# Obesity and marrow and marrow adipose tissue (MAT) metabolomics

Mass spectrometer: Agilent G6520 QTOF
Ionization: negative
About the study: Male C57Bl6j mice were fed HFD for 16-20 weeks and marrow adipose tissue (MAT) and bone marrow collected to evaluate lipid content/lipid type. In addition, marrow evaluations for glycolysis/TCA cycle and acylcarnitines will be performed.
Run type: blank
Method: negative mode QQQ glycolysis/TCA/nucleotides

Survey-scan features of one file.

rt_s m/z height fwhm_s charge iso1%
101 513.3 1.2e3 11 - -
101 527.3 9.2e2 34 - -
101 199.8 8.2e2 19 - -
101 505.3 8.0e2 10 1 38
101 59.0 6.1e2 16 - -
102 162.8 2.7e3 31 - -
102 223.0 2.6e3 5 - -
102 444.2 1.1e3 19 - -
102 298.0 8.7e2 5 - -
102 373.0 8.5e2 6 - -
102 403.0 8.4e2 14 - -
102 516.3 7.8e2 22 - -
102 699.3 7.1e2 20 - -
102 661.4 6.3e2 19 1 45
102 289.1 6.1e2 11 - -
103 665.3 7.4e2 13 - -
103 579.3 6.5e2 31 - -
104 472.2 1.1e3 21 - -
104 164.8 8.0e2 21 - -
105 336.9 1.5e3 15 - -
105 463.3 1.2e3 15 - -
105 293.9 7.5e2 13 - -
106 173.0 3.6e3 7 - -
106 503.3 1.9e3 9 - -
106 154.9 1.8e3 15 1 19
106 501.3 1.3e3 22 - -
106 433.3 9.3e2 7 - -
106 490.3 9.2e2 18 - -
106 637.3 7.2e2 21 - -
106 446.2 6.9e2 18 - -
106 294.9 6.1e2 11 - -
107 487.3 4.8e3 20 1 31
107 134.9 2.6e3 13 - -
107 513.3 1.4e3 11 - -
107 473.3 9.0e2 17 - -
107 697.3 6.2e2 20 - -
108 470.3 1.7e3 22 - -
108 515.3 1.6e3 22 - -
108 136.9 1.3e3 6 - -
108 635.4 8.2e2 22 1 54
108 419.2 7.1e2 15 - -
109 505.3 1.0e3 8 - -
109 497.2 6.3e2 17 - -
109 727.4 6.0e2 17 - -
110 223.0 3.8e3 14 1 19
110 373.1 1.2e3 13 - -
110 165.0 1.2e3 16 - -
110 109.0 9.5e2 11 - -
110 471.2 9.0e2 26 - -
110 445.2 8.3e2 19 - -
110 541.2 8.1e2 30 - -
110 300.9 7.3e2 9 - -
110 599.3 5.8e2 34 - -
110 455.2 5.8e2 30 - -
110 569.3 5.7e2 34 - -
111 297.0 4.7e3 13 1 25
111 371.1 3.3e3 14 1 40
111 239.1 2.6e3 12 1 25
111 313.1 1.6e3 13 - -
111 118.9 9.4e2 11 - -
111 539.2 7.8e2 39 - -
111 469.2 7.2e2 30 - -
111 439.2 6.7e2 22 - -
111 393.3 6.6e2 4 - -
111 675.3 6.1e2 23 - -
111 433.3 6.0e2 7 - -
111 499.3 5.9e2 10 - -
111 673.3 5.8e2 19 - -
111 555.3 5.7e2 42 - -
113 119.0 8.0e2 18 - -
113 225.0 5.7e2 6 - -
114 283.3 8.5e3 12 - -
114 417.3 7.1e2 13 - -
116 281.2 2.1e3 12 1 23
116 256.2 2.0e3 13 - -
117 284.3 2.2e3 14 - -
117 279.2 1.1e3 12 - -
118 513.3 8.1e2 9 - -
118 253.2 6.0e2 16 - -
120 617.3 7.6e2 31 - -
122 470.3 1.1e3 9 - -
122 258.9 9.7e2 5 - -
122 485.2 8.7e2 19 - -
122 330.9 8.5e2 5 - -
122 268.8 8.0e2 6 - -
122 483.2 7.5e2 36 - -
122 691.3 7.1e2 16 - -
122 425.2 7.0e2 18 - -
122 615.3 7.0e2 15 - -
122 270.8 6.2e2 6 - -
123 543.2 1.1e3 33 - -
123 559.2 1.0e3 19 - -
123 601.3 8.0e2 14 - -
124 545.2 8.8e2 20 - -
124 427.2 6.8e2 32 - -
125 499.2 1.0e3 34 - -
126 557.2 8.2e2 37 - -
129 249.0 1.5e3 12 - -
130 623.3 1.4e3 12 - -
132 621.3 2.9e3 13 1 46
132 261.1 1.1e3 17 - -
132 956.0 6.6e2 15 - -
133 585.3 2.9e3 13 1 36
133 624.3 6.0e2 13 - -
134 116.9 1.6e3 9 - -
134 407.2 6.7e2 19 - -
135 247.0 2.8e3 17 - -
135 530.3 1.3e3 4 - -
135 575.2 1.2e3 17 - -
135 649.3 1.1e3 4 - -
135 517.2 1.1e3 5 - -
135 519.2 1.0e3 6 - -
135 561.2 9.9e2 14 - -
135 573.2 9.1e2 14 - -
135 633.3 8.7e2 12 - -
135 577.3 8.5e2 9 - -
135 457.2 8.1e2 16 - -
135 631.3 8.0e2 17 - -
135 441.2 7.9e2 18 - -
135 459.2 7.8e2 5 - -
135 443.2 7.2e2 19 - -
135 533.2 7.2e2 4 - -
135 429.2 7.1e2 25 - -
135 558.3 6.8e2 3 - -
135 385.2 6.4e2 19 - -
135 387.1 6.4e2 13 - -
135 579.3 6.2e2 5 - -
135 591.3 6.2e2 5 - -
135 647.3 6.0e2 16 - -
135 371.1 5.9e2 22 - -
135 619.3 5.9e2 37 - -
135 589.3 5.8e2 6 - -
136 258.9 2.1e3 5 - -
136 330.9 1.3e3 5 - -
136 311.1 9.5e2 7 - -
138 194.9 8.6e2 10 - -
139 311.2 6.8e2 6 - -
141 487.3 1.3e3 13 1 37
142 272.9 8.2e2 21 - -
145 279.2 9.2e2 16 - -
146 249.0 1.2e4 43 1 5
146 283.3 4.8e3 18 - -
146 421.2 3.4e3 7 1 22
149 293.2 6.3e2 9 - -
154 427.0 8.6e3 7 1 11
154 265.1 9.4e2 9 - -
154 339.2 8.7e2 6 - -
157 325.2 3.9e3 8 1 22
158 312.1 8.2e2 7 - -
160 173.0 1.1e3 60 - -
160 207.1 1.0e3 34 - -
160 563.1 5.8e2 6 - -
161 311.2 4.8e3 8 - -
163 297.2 1.8e3 8 1 24
164 311.3 8.9e2 9 - -
168 284.3 5.7e3 7 1 16
171 283.3 3.4e4 12 1 21
171 175.0 1.2e3 36 - -
176 251.1 9.1e2 11 - -
177 269.2 3.2e3 12 1 28
177 281.2 2.9e3 24 1 21
177 119.0 6.0e2 59 - -
179 292.9 7.0e2 18 - -
180 255.2 3.0e4 11 1 19
180 288.9 1.1e3 58 - -
180 207.1 7.5e2 10 - -
182 253.2 7.1e2 43 - -
187 241.2 2.1e3 14 - -
189 175.0 1.3e3 11 - -
190 227.2 5.5e3 10 1 17
207 199.2 8.4e2 13 - -
211 312.9 6.6e2 40 - -
218 281.2 2.0e3 103 - -
266 249.0 1.3e3 38 - -
275 175.0 1.6e3 10 - -
298 249.0 1.4e3 68 - -
326 281.2 2.0e3 48 - -
339 277.1 6.4e2 41 - -
344 332.9 9.1e2 7 - -
349 175.0 2.4e3 46 - -
354 175.0 2.8e3 5 - -
357 152.0 2.9e3 9 - -
363 249.0 1.1e4 215 1 4
368 175.0 2.9e3 10 - -
369 207.1 1.4e3 55 - -
369 194.9 5.8e2 30 - -
370 253.2 8.0e2 9 - -
372 272.9 6.7e2 50 - -
373 269.2 6.6e2 69 - -
374 124.0 9.2e2 22 - -
377 277.1 6.2e2 18 - -
390 261.1 7.6e2 13 - -
391 115.0 7.7e2 15 - -
392 345.1 5.8e2 24 - -
393 258.9 1.0e3 39 - -
394 210.9 2.0e3 15 - -
394 312.9 9.1e2 19 - -
395 208.9 4.2e3 22 1 12
395 247.0 3.8e3 34 1 16
395 274.1 7.2e2 20 - -
395 330.9 7.2e2 30 - -
395 487.3 5.7e2 51 - -
396 249.0 1.9e3 57 - -
396 173.0 1.6e3 58 - -
396 314.9 6.1e2 9 - -
397 233.9 1.0e3 24 - -
397 336.9 1.0e3 14 - -
400 281.2 2.2e3 74 - -
400 134.9 6.1e2 44 - -
402 119.0 1.2e3 106 - -
404 194.9 5.9e2 12 - -
405 175.0 1.9e3 13 - -
412 175.0 1.4e3 7 - -
423 175.0 2.0e3 16 1 15
441 112.1 7.9e2 10 - -
442 281.2 2.0e3 15 - -
442 241.2 8.2e2 61 - -
449 130.1 6.7e2 89 - -
450 175.0 2.5e3 18 - -
457 261.1 6.3e2 16 - -
460 249.0 1.6e3 14 - -
462 175.0 2.3e3 21 - -
462 277.1 5.9e2 62 - -
466 253.2 9.6e2 41 - -
472 287.9 6.2e2 57 - -
474 175.0 1.9e3 5 - -
474 248.0 5.8e2 66 - -
478 261.1 5.9e2 17 - -
481 175.0 2.4e3 17 - -
486 249.0 1.4e3 18 1 25
516 281.2 2.4e3 70 - -
520 327.0 6.1e2 45 - -
521 253.2 8.6e2 20 - -
524 175.0 2.0e3 22 - -
526 268.9 5.7e2 5 - -
533 281.2 2.5e3 32 - -
533 175.0 2.4e3 27 - -
535 249.0 1.8e3 5 - -
535 210.9 1.5e3 29 - -
536 207.1 1.2e3 28 - -
537 112.1 6.6e2 26 - -
542 279.2 1.4e3 91 - -
558 130.1 6.3e2 38 - -
561 175.0 1.7e3 4 - -
562 282.3 7.6e2 41 - -
565 173.0 1.7e3 47 - -
577 281.2 2.8e3 54 - -
577 277.1 6.6e2 17 - -
578 284.3 2.0e3 173 - -
578 249.0 1.9e3 54 - -
578 303.2 5.9e2 17 - -
580 128.0 4.5e3 92 - -
580 175.0 1.9e3 15 - -
580 253.2 9.5e2 35 - -
588 241.2 5.8e2 33 - -
591 175.0 1.6e3 21 - -
598 248.0 5.8e2 73 - -
601 253.2 7.8e2 15 - -
608 253.2 8.1e2 6 - -
608 269.2 7.0e2 49 - -
613 339.0 6.4e2 137 - -
614 227.2 9.8e2 16 - -
615 281.2 2.7e3 19 - -
615 175.0 2.1e3 9 - -
615 116.1 1.1e3 32 - -
616 249.0 1.8e3 88 - -
617 288.9 1.9e3 25 - -
621 175.0 1.6e3 7 - -
621 280.2 6.1e2 21 - -
630 175.0 1.5e3 9 - -
630 274.1 8.7e2 50 - -
631 160.8 9.6e2 27 - -
631 327.0 7.5e2 80 - -
648 281.2 2.7e3 54 - -
650 175.0 1.7e3 19 - -
650 119.0 1.3e3 37 - -
651 253.2 8.2e2 23 - -
652 112.1 8.0e2 19 - -
654 157.1 6.4e2 7 - -
674 241.2 5.9e2 12 - -
699 119.0 1.4e3 24 - -
701 282.3 7.2e2 12 - -
702 116.1 1.0e3 25 - -
717 106.0 1.0e3 4 - -
723 327.0 6.5e2 73 - -
724 339.0 6.0e2 59 - -
726 249.1 1.1e3 5 - -
746 258.9 7.9e2 39 - -
747 233.9 1.1e3 65 - -
747 470.3 5.7e2 62 - -
748 487.3 1.2e3 61 - -
748 287.9 7.9e2 41 - -
751 232.9 5.4e3 75 - -
751 208.9 3.0e3 39 - -
752 210.9 1.4e3 30 - -
752 162.8 9.7e2 52 - -
752 234.9 8.6e2 56 - -
752 130.1 6.1e2 20 - -
753 173.0 1.5e3 41 - -
753 175.0 1.2e3 9 - -
753 112.1 5.7e2 49 - -
754 288.9 1.9e3 55 1 21
754 346.9 6.4e2 24 - -
755 325.0 1.4e3 52 - -
755 310.9 1.2e3 28 - -
755 160.8 8.5e2 57 - -
756 364.9 1.1e3 49 - -
756 489.3 6.5e2 58 - -
756 312.9 6.3e2 33 - -
757 119.0 1.3e3 20 - -
757 345.1 9.0e2 15 - -
758 249.0 1.1e4 53 1 5
759 286.9 4.2e3 55 - -
759 175.0 1.0e3 13 - -
759 461.3 7.0e2 62 - -
759 503.3 6.2e2 60 - -
770 128.0 3.5e3 62 - -
770 253.2 7.1e2 27 - -
774 277.1 8.0e2 28 - -
775 283.3 8.9e3 52 1 24
777 255.2 8.3e3 62 - -
777 279.2 1.3e3 63 - -
777 116.1 8.5e2 61 - -
781 281.2 2.4e3 62 - -
781 256.2 2.0e3 29 - -
781 269.2 6.6e2 60 - -
790 292.9 1.1e3 11 - -
791 249.0 1.0e4 18 - -
791 160.8 7.2e2 21 - -
791 366.9 6.4e2 24 - -
850 234.9 5.8e2 50 - -
854 233.9 5.7e2 14 - -
930 160.8 5.8e2 39 - -
944 279.2 6.2e2 33 - -
956 309.1 8.7e2 19 - -
978 59.0 6.4e2 34 - -
988 162.8 8.0e2 18 - -
1005 315.0 7.7e2 8 - -
1023 279.2 6.2e2 9 - -
1024 336.9 6.2e2 33 - -
1045 253.2 5.9e2 18 - -
1047 175.0 7.9e2 10 - -
1047 106.0 7.6e2 36 - -
1052 175.0 5.8e2 6 - -
1059 175.0 8.1e2 10 - -
1075 175.0 1.0e3 15 - -
1077 281.2 1.9e3 75 - -
1078 255.2 6.9e3 87 - -
1079 259.0 8.8e2 17 - -
1083 145.1 6.3e2 25 - -
1084 256.2 1.3e3 92 - -
1085 116.1 9.7e2 31 - -
1086 283.3 6.9e3 94 1 20
1087 128.0 3.6e3 59 - -
1088 119.0 1.1e3 43 - -
1088 279.2 1.0e3 71 - -
1088 175.0 6.3e2 7 - -
1098 268.9 8.5e2 39 - -
1099 173.0 2.5e3 40 - -
1103 175.0 1.1e3 18 - -
1108 346.1 7.5e2 19 - -
1110 175.0 8.9e2 10 - -
1112 160.8 7.3e3 31 - -
1112 162.8 6.8e3 31 - -
1112 164.8 2.4e3 8 - -
1112 195.8 2.2e3 18 - -
1112 197.8 2.0e3 33 - -
1112 325.0 1.9e3 20 - -
1112 199.8 1.2e3 23 - -
1112 309.1 1.2e3 7 - -
1112 327.0 9.1e2 20 - -
1112 471.9 7.7e2 22 - -
1112 403.0 6.6e2 19 - -
1112 165.0 6.3e2 13 - -
1112 259.9 6.3e2 81 - -
1113 249.0 3.8e4 69 - -
1113 463.3 1.7e3 20 - -
1113 293.9 1.1e3 19 - -
1113 121.0 9.5e2 16 - -
1113 530.3 8.5e2 21 - -
1115 175.0 2.3e3 6 - -
1115 637.3 5.8e2 48 - -
1116 250.0 1.2e3 59 - -
1116 268.9 1.2e3 17 - -
1116 470.3 1.0e3 23 - -
1116 290.9 8.1e2 19 - -
1116 490.3 7.4e2 18 - -
1116 253.1 5.8e2 19 - -
1117 207.1 9.7e2 19 - -
1118 173.0 6.3e3 18 - -
1118 487.3 5.0e3 20 - -
1118 366.9 2.0e3 19 - -
1118 501.3 1.1e3 22 - -
1118 289.9 1.0e3 19 - -
1118 335.9 5.8e2 12 - -
1119 281.2 1.4e3 13 - -
1119 558.1 7.8e2 30 - -
1119 329.1 6.4e2 16 - -
1120 433.3 1.2e3 17 - -
1120 515.3 9.1e2 20 - -
